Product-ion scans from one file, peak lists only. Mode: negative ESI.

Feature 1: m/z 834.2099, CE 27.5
m=109.0293 i=2
m=133.0294 i=11
m=163.0400 i=3
m=165.0188 i=2
m=175.0400 i=3
m=284.0326 i=8
m=285.0401 i=8
m=297.0402 i=14
m=298.0475 i=9
m=299.0556 i=19
m=311.0557 i=2
m=327.0507 i=100
m=328.0540 i=11
m=339.0513 i=3
m=357.0612 i=27
m=358.0640 i=3
m=369.0615 i=3
m=447.0927 i=98
m=448.0963 i=12

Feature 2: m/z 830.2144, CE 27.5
m=88.0404 i=2
m=132.0301 i=2
m=133.0295 i=5
m=206.0824 i=2
m=298.0485 i=5
m=311.0557 i=4
m=312.0631 i=5
m=313.0711 i=5
m=327.0507 i=3
m=339.0502 i=6
m=341.0655 i=3
m=369.0611 i=29
m=370.0643 i=3
m=381.0622 i=3
m=399.0719 i=23
m=411.0714 i=3
m=429.0818 i=6
m=441.0815 i=3
m=459.0932 i=6
m=489.1032 i=7
m=579.1350 i=100
m=580.1381 i=13

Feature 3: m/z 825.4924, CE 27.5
m=61.9882 i=64
m=96.9545 i=22
m=135.0835 i=29
m=144.1242 i=32
m=277.2169 i=100
m=292.0490 i=30
m=293.2113 i=82
m=363.2104 i=28
m=825.4863 i=71

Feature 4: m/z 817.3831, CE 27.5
m=59.0138 i=100
m=61.9883 i=8
m=71.0138 i=3
m=101.0246 i=2
m=141.0170 i=49
m=277.2173 i=6
m=359.2213 i=5
m=397.1345 i=10
m=415.1458 i=2
m=419.1150 i=2
m=437.1284 i=3
m=697.3383 i=3

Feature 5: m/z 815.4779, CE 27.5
m=59.0138 i=4
m=71.0137 i=4
m=80.9652 i=15
m=83.0503 i=5
m=94.9810 i=3
m=101.0245 i=2
m=163.1130 i=2
m=164.9860 i=2
m=209.1182 i=100
m=210.1210 i=5
m=227.1287 i=13
m=235.0819 i=4
m=253.0923 i=6
m=277.2172 i=73
m=278.2209 i=7
m=445.2077 i=3

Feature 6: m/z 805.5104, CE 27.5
m=59.0138 i=3
m=71.0138 i=3
m=89.0244 i=2
m=101.0244 i=2
m=195.1388 i=8
m=223.1333 i=6
m=249.1105 i=11
m=253.0926 i=17
m=275.2014 i=7
m=293.2120 i=100
m=294.2153 i=9
m=467.1898 i=2

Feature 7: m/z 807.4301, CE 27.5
m=61.9881 i=49
m=80.0283 i=26
m=85.0296 i=20
m=96.9599 i=30
m=130.8447 i=24
m=149.1213 i=21
m=204.8755 i=29
m=210.9890 i=23
m=211.1327 i=69
m=304.2764 i=24
m=309.2065 i=39
m=320.1809 i=26
m=651.9932 i=28
m=807.4297 i=100

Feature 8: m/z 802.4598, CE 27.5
m=61.9883 i=100

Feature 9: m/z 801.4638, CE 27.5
m=59.0136 i=8
m=61.9883 i=48
m=71.0138 i=5
m=83.0503 i=3
m=89.0245 i=2
m=101.0244 i=3
m=113.0245 i=3
m=127.1128 i=2
m=163.1130 i=3
m=201.1131 i=42
m=202.1166 i=2
m=209.1181 i=100
m=210.1215 i=5
m=227.1285 i=12
m=235.0819 i=6
m=253.0920 i=13
m=277.2170 i=100
m=278.2208 i=8
m=289.1802 i=5
m=437.2045 i=3
m=445.2082 i=5
m=513.3051 i=3

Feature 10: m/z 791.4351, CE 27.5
m=61.9883 i=38
m=151.9810 i=14
m=209.1180 i=100
m=227.1315 i=16
m=253.0941 i=24
m=277.2177 i=91
m=279.1996 i=19
m=293.2131 i=25
m=359.8011 i=15
m=398.7588 i=15
m=481.8063 i=17
m=538.2177 i=15
m=565.5266 i=15
m=758.6367 i=16
m=791.4300 i=36

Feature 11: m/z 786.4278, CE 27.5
m=61.9883 i=100
m=183.1389 i=11
m=277.2174 i=4
m=723.4315 i=17
m=724.4357 i=4

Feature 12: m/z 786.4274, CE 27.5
m=61.9883 i=100
m=116.9285 i=6
m=117.9286 i=2
m=183.1389 i=11
m=277.2169 i=12
m=723.4320 i=25
m=724.4356 i=7

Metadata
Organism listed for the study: Erythrina variegata
Instrument: Q Exactive
Title: Reference metabolome of Erythrina variegata, several tissues, redundant spectra removed
